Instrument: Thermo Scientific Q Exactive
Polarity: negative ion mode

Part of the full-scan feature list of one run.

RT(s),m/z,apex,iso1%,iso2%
140,269.248,3.1e6,19,-
140,388.155,1.3e7,25,4
140,451.151,3.9e6,29,-
140,539.504,8.7e5,42,-
140,511.472,8.3e5,-,-
140,316.212,6.6e5,23,-
141,255.233,2.7e8,17,1
141,146.966,5.1e6,-,-
141,279.233,1.0e6,-,-
141,341.269,5.8e5,27,-
141,315.254,5.1e6,19,3
141,351.221,6.6e5,19,-
141,447.134,2.2e6,23,-
142,171.102,6.9e5,-,-
142,187.097,5.3e5,-,-
142,242.220,5.1e5,5,-
143,241.217,2.8e6,-,-
143,255.105,1.2e6,-,-
143,255.361,9.1e5,17,-
143,83.025,7.2e5,-,-
144,227.201,7.8e6,15,1
144,299.201,1.9e6,21,3
144,301.217,5.3e5,27,-
146,297.243,3.0e6,20,-
146,213.186,1.6e6,14,-
146,695.311,1.0e6,37,9
146,374.139,6.3e5,-,-
147,253.123,3.8e6,18,1
147,199.170,6.7e6,12,-
148,372.160,6.2e5,-,-
148,233.154,3.0e6,16,-
148,269.212,3.5e6,17,-
149,165.041,3.6e6,4,8
149,299.259,1.4e6,-,-
149,250.145,9.5e5,16,-
149,257.176,8.9e5,15,-
149,185.154,1.6e6,11,-
150,205.160,2.6e7,15,1
150,343.170,1.7e7,26,3
150,265.181,1.9e6,17,-
150,329.154,1.1e6,25,-
150,327.175,1.1e6,24,-
150,219.175,9.0e5,15,-
150,403.191,7.7e5,33,-
150,357.149,7.1e5,-,-
151,396.348,1.2e6,24,-
151,247.170,8.5e5,20,-
151,283.080,1.3e6,-,-
152,138.020,2.2e6,6,-
152,171.139,2.9e6,12,-
152,141.017,1.9e6,-,-
153,135.971,1.0e6,-,-
153,106.041,2.7e6,-,-
153,119.017,2.4e6,-,-
153,115.076,1.0e6,-,-
153,314.078,9.2e5,-,-
153,313.078,4.8e6,-,-
153,271.228,1.2e6,19,-
153,445.353,7.2e5,-,-
153,315.075,6.7e5,-,-
153,211.134,1.4e6,18,-
153,253.144,1.1e6,16,-
154,417.602,1.2e6,21,-
154,165.894,6.8e5,-,-
154,78.919,1.2e7,-,-
154,420.296,8.1e6,22,5
154,357.301,4.5e6,-,-
154,401.291,2.0e6,22,-
154,417.047,1.6e6,25,-
154,417.587,1.0e6,-,-
154,417.322,3.2e8,25,4
154,283.264,5.1e7,21,2
154,157.123,6.2e6,11,-
154,403.306,5.8e6,22,3
154,440.227,1.0e6,-,-
154,359.165,8.7e5,-,-
154,301.166,6.3e5,-,-
154,404.299,5.6e5,34,-
154,405.208,5.6e5,-,-
154,435.180,5.4e5,-,-
154,585.510,5.3e5,-,-
155,389.545,2.0e6,-,-
155,438.229,1.1e6,-,-
155,361.187,9.7e5,-,-
155,439.224,4.7e6,-,-
155,389.037,2.5e6,-,-
155,417.594,1.7e6,-,-
155,417.055,1.0e6,-,-
155,487.401,9.3e5,36,-
155,417.040,8.4e5,-,-
156,80.917,1.5e7,-,-
156,78.919,1.2e7,-,-
156,437.227,4.7e6,-,-
156,119.017,2.6e6,-,-
156,415.306,1.3e6,32,-
156,265.075,1.2e6,-,-
156,255.233,1.1e8,-,-
156,393.278,4.3e6,27,34
156,257.239,1.8e6,-,-
156,376.270,1.6e6,18,-
156,687.577,1.1e6,-,-
156,390.052,1.1e6,-,-
156,299.080,1.0e6,25,-
156,179.038,9.9e5,-,-
156,389.291,9.7e8,23,4
156,329.270,7.5e6,-,-
156,389.043,5.1e6,-,-
156,409.195,4.6e6,28,102
156,83.025,1.1e6,-,-
156,358.304,1.0e6,-,-
156,372.275,1.0e6,28,-
156,417.587,9.1e5,-,-
156,667.533,5.1e5,54,-
157,389.532,4.3e6,26,-
157,367.243,2.7e6,-,-
157,163.896,9.6e5,-,-
157,223.028,1.4e7,3,9
157,224.027,1.9e6,10,-
157,659.546,1.4e6,51,-
157,390.042,9.8e5,-,-
157,163.076,8.6e5,-,-
157,239.059,4.6e7,2,9
157,256.236,1.9e7,-,-
157,240.058,5.6e6,13,7
157,390.047,1.2e6,-,-
157,116.929,1.2e6,-,-
158,375.275,1.0e7,-,-
158,392.265,7.7e6,13,-
158,389.538,5.0e6,-,-
158,373.259,3.2e6,23,-
158,330.273,1.5e6,-,-
158,719.568,6.9e5,45,-
158,429.195,6.8e5,-,-
158,365.246,6.9e6,22,-
158,389.545,2.9e6,-,-
158,255.099,5.6e5,13,-
159,368.247,5.5e5,-,-
159,376.280,1.7e6,11,-
159,361.259,7.9e6,22,4
159,431.301,2.4e6,23,-
159,149.061,9.1e5,-,-
160,389.050,3.2e6,-,-
160,133.066,6.1e5,-,-
160,831.526,5.5e5,53,-
160,413.196,9.3e6,27,5
160,457.186,2.6e6,29,-
160,743.473,2.5e6,48,-
160,803.494,1.8e6,50,15
160,771.505,8.9e5,56,11
160,473.217,8.3e7,29,5
160,279.123,3.6e6,17,-
160,143.108,2.9e6,10,-
160,476.192,1.8e6,36,-
160,89.024,1.8e6,-,-
160,461.348,1.6e6,27,-
160,827.400,1.1e6,68,23
160,101.061,9.4e5,-,-
160,493.123,8.7e5,-,-
160,85.029,5.4e5,-,-
160,449.173,1.4e6,-,-
160,459.202,8.6e5,19,-
161,155.002,4.5e6,-,-
161,403.269,2.3e6,27,-
161,78.919,7.6e6,-,-
161,495.120,9.2e5,-,-
161,267.090,5.7e5,-,-
161,87.045,9.0e5,-,-
161,115.040,7.4e5,-,-
162,433.316,4.0e6,26,4
162,269.212,5.6e5,-,-
162,373.296,8.1e5,27,-
162,436.291,6.1e5,-,-
163,119.017,2.5e6,-,-
163,129.092,9.0e5,-,-
164,106.041,2.1e6,-,-
164,135.971,1.2e6,-,-
165,142.917,1.2e6,-,-
165,112.986,1.2e6,-,-
165,121.030,4.3e6,8,-
165,165.041,2.3e6,5,-
165,89.024,1.8e6,5,-
165,225.062,1.8e6,4,8
165,140.919,1.1e6,-,-
165,83.025,8.4e5,-,-
166,431.337,5.5e5,27,-
166,491.358,1.3e6,28,6
167,144.045,7.2e5,-,-
168,463.327,4.5e6,24,4
168,106.041,2.4e6,5,-
168,466.302,6.0e5,24,-
168,100.004,6.1e5,-,-
169,187.134,5.5e5,10,-
171,115.076,1.6e6,8,-
171,94.981,6.2e6,-,-
173,119.947,5.8e5,-,-
173,134.895,4.5e6,-,-
173,136.892,1.4e6,-,-
173,101.061,9.8e5,7,-
173,135.895,5.0e5,-,-
174,242.176,5.5e5,16,-
